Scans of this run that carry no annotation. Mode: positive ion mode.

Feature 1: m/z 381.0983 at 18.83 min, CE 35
177.041 5
208.950 11
210.077 9
235.100 5
251.086 69
252.014 100
305.059 4
306.147 16
312.995 8

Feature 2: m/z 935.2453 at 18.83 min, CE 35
287.260 49
325.185 15
433.204 14
436.209 33
482.211 46
490.846 37
548.091 25
579.148 19
599.789 15
607.214 11
611.224 14
647.323 13
648.251 14
682.024 14
753.179 19
755.408 100
772.300 47
773.289 60
781.894 27
824.571 24
836.972 17
838.918 37
853.745 51
859.846 29
886.310 23
898.411 21
907.526 37
917.211 49

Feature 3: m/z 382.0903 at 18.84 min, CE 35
210.983 12
236.026 4
251.014 16
252.015 28
252.981 100
306.982 12
313.956 5

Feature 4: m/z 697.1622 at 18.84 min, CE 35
287.056 100
329.061 8
449.023 52
517.063 7
535.047 14

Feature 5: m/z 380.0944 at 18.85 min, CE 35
177.124 5
209.041 10
233.906 4
251.010 100
305.074 11

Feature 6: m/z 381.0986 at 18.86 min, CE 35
177.064 5
208.939 12
209.970 8
235.052 6
250.998 59
251.987 100
306.094 14

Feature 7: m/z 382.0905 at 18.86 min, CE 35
211.063 12
235.997 5
251.087 20
252.087 27
253.033 100
307.034 13

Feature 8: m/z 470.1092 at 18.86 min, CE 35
251.110 62
340.865 59
380.044 100

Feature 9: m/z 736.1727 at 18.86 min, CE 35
308.190 12
354.320 10
380.115 11
389.233 11
394.989 12
430.097 12
452.382 10
484.923 8
486.421 11
513.116 17
526.076 22
558.375 11
560.201 14
583.486 11
606.950 9
616.001 8
626.403 24
643.946 19
655.000 22
661.274 11
679.709 9
683.475 8
717.031 15
718.317 100
719.514 8
722.377 8
723.006 9
727.282 9

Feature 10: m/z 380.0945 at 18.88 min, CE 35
177.103 5
209.057 11
233.919 4
251.012 100
305.114 10

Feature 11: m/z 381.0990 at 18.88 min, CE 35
177.028 6
208.959 10
210.094 8
234.992 6
251.070 64
252.066 100
305.037 5
306.094 19

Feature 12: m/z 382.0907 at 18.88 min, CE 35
210.975 14
236.064 4
251.062 18
252.161 29
253.036 100
307.047 14

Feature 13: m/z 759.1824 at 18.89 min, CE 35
251.080 9
380.097 100

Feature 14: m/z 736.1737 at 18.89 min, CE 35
380.031 100
464.510 18
499.066 28
512.241 17
513.133 46
583.754 15
584.381 18
587.503 15
602.828 24
604.190 24
609.891 15
622.937 33
626.236 19
632.940 16
638.688 16
646.907 23
661.435 19
665.986 21
666.890 20
669.988 30
679.794 39
688.422 19
699.915 24
701.040 40
717.028 21
718.215 100
718.869 22
722.768 38

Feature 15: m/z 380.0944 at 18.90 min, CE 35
177.104 5
209.058 13
234.038 4
251.019 100
305.075 11

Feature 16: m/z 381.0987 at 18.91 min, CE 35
177.099 4
208.975 12
210.042 9
251.007 55
252.008 100
306.033 15

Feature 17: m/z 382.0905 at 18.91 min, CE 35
211.089 12
251.007 9
252.157 13
252.993 100
307.131 10

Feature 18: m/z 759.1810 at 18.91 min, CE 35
251.169 8
380.000 100

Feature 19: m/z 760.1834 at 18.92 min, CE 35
251.015 15
252.056 5
380.027 100
381.112 83
404.143 6
560.092 6
596.001 5
741.765 11

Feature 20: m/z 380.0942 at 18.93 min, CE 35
177.134 4
208.990 13
233.944 5
251.067 100
305.053 12

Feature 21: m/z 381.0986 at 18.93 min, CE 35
177.104 4
208.955 11
210.042 7
234.979 5
251.070 56
252.067 100
306.038 16

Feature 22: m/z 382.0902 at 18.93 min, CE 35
211.009 11
251.083 15
252.186 27
253.038 100
307.034 14

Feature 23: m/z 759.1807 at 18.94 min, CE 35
251.161 7
380.055 100

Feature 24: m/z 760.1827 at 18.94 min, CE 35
265.050 5
280.976 10
283.296 6
327.042 5
380.097 100
381.181 56
403.935 11
430.234 6
434.288 5
542.289 5
550.368 5
568.134 7
577.335 8
597.766 8
723.812 5
741.106 7
742.317 14

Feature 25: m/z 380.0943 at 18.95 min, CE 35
177.065 4
209.063 12
234.018 5
251.003 100
304.984 11

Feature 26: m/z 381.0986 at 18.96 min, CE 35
208.971 10
210.013 7
251.055 53
252.027 100
306.066 14

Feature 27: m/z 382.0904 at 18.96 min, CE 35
210.987 13
236.058 5
251.017 18
252.142 36
253.027 100
307.118 11

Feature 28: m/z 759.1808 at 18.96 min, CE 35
251.126 11
380.103 100

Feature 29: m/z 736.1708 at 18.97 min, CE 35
379.774 39
389.088 10
433.981 54
435.855 16
476.094 21
508.085 14
537.244 13
546.289 17
559.798 16
571.538 20
574.260 37
589.425 12
604.482 19
607.202 18
618.065 17
620.678 14
658.281 17
661.069 12
662.158 11
664.375 35
665.692 48
667.776 14
679.822 17
691.288 11
691.981 23
718.228 100
722.915 78
723.892 14

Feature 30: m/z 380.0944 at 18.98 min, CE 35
208.958 12
250.987 100
304.987 11

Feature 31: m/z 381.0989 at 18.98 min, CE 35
176.996 4
208.988 12
210.055 9
251.038 63
252.027 100
305.180 5
306.139 14

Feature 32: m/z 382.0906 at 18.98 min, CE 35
211.027 11
251.127 15
252.162 22
253.039 100
307.004 13

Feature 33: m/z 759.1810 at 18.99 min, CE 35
251.120 5
380.114 100

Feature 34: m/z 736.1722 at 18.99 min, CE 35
288.145 20
316.315 7
339.313 17
359.196 13
397.198 9
434.160 37
436.035 26
502.281 10
533.519 7
542.183 10
560.295 10
577.756 39
596.561 9
615.997 8
620.384 8
635.796 9
649.241 17
650.520 12
660.167 9
674.488 9
681.919 7
683.137 13
692.139 18
708.521 22
718.006 100
718.931 21
720.480 9
722.453 16

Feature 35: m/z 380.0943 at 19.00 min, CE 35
177.121 5
209.023 11
251.043 100
305.102 12

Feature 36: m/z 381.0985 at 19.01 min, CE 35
209.055 10
210.083 7
234.877 4
251.075 64
252.058 100
306.022 15

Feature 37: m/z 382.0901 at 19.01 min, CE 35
211.072 11
236.007 4
251.082 14
252.198 24
253.039 100
307.032 12
314.062 4

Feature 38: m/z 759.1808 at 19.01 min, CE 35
251.062 9
281.059 16
298.908 4
341.241 4
380.085 100
402.151 5
403.028 21
504.109 6
582.947 6
611.492 4
708.964 6
723.120 19
740.829 30

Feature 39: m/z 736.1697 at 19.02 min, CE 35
387.286 17
452.297 13
498.363 31
502.183 20
505.650 15
533.580 28
559.406 26
563.119 23
564.545 15
570.419 20
574.062 23
604.975 19
616.990 13
621.311 36
623.242 19
627.689 20
631.374 39
656.952 22
668.290 54
672.800 19
679.853 100
692.469 50
703.538 66
711.365 15
715.118 52
718.208 98
718.887 61
722.514 34

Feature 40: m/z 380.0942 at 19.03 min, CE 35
177.072 4
209.026 11
233.999 6
251.109 100
305.095 13
312.005 6

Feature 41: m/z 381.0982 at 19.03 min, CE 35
177.081 5
208.943 10
210.066 9
250.996 57
251.984 100
306.106 14
312.976 9

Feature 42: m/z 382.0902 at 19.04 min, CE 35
211.011 12
236.051 4
251.095 17
252.211 26
253.004 100
307.020 14
313.939 10

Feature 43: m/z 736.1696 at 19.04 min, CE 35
256.794 20
322.243 18
330.313 15
363.924 16
409.056 12
420.120 12
429.204 25
433.518 27
526.211 26
545.389 17
552.101 20
562.024 12
572.224 12
580.228 17
589.399 22
603.646 39
625.984 26
656.381 15
661.051 25
674.486 56
677.221 31
679.868 79
680.572 21
689.646 100
692.079 20
700.628 14
718.313 51
719.633 15

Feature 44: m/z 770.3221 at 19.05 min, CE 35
286.301 10
355.121 7
382.115 12
384.189 17
388.156 14
400.886 6
431.932 19
434.080 12
481.083 8
492.186 12
530.496 6
542.253 8
546.425 11
562.154 16
578.038 9
594.063 100
606.064 9
607.193 13
608.140 58
638.276 7
656.149 9
692.150 10
695.391 17
707.468 12
726.348 11
734.008 8
751.963 32
758.558 20

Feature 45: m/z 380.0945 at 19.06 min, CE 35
177.088 5
209.028 13
233.934 5
251.011 100
305.011 11
312.001 14

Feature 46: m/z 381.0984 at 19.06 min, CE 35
177.005 5
208.961 12
209.996 8
235.036 5
251.038 76
252.012 100
305.022 5
306.042 14
312.076 6
313.018 11
363.124 4

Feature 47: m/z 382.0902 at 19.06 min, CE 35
210.973 11
250.998 20
251.984 33
252.955 100
306.044 5
307.056 11
313.974 15

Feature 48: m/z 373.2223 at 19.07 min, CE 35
193.170 15
211.216 100

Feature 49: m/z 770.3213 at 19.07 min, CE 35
328.393 9
380.325 7
382.041 13
384.319 11
413.296 7
432.103 16
447.851 5
513.399 6
519.625 13
546.188 13
559.256 19
560.182 8
569.755 5
578.077 13
587.311 11
589.506 15
590.969 21
593.128 23
594.167 71
608.223 44
619.702 17
623.661 11
629.478 11
664.756 11
695.645 62
724.230 5
750.212 5
751.999 100

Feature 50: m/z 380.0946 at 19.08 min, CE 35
177.165 4
209.033 11
234.026 4
251.022 100
304.986 11
312.020 17

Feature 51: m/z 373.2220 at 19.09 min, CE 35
193.170 14
211.177 100

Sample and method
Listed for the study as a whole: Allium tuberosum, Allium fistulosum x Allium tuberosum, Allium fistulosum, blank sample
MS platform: LTQ-FT (Thermo Fisher Scientific)
Run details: cultivar: Nakamidori; organism: Allium fistulosum x Allium tuberosum; tissue: leaf
Data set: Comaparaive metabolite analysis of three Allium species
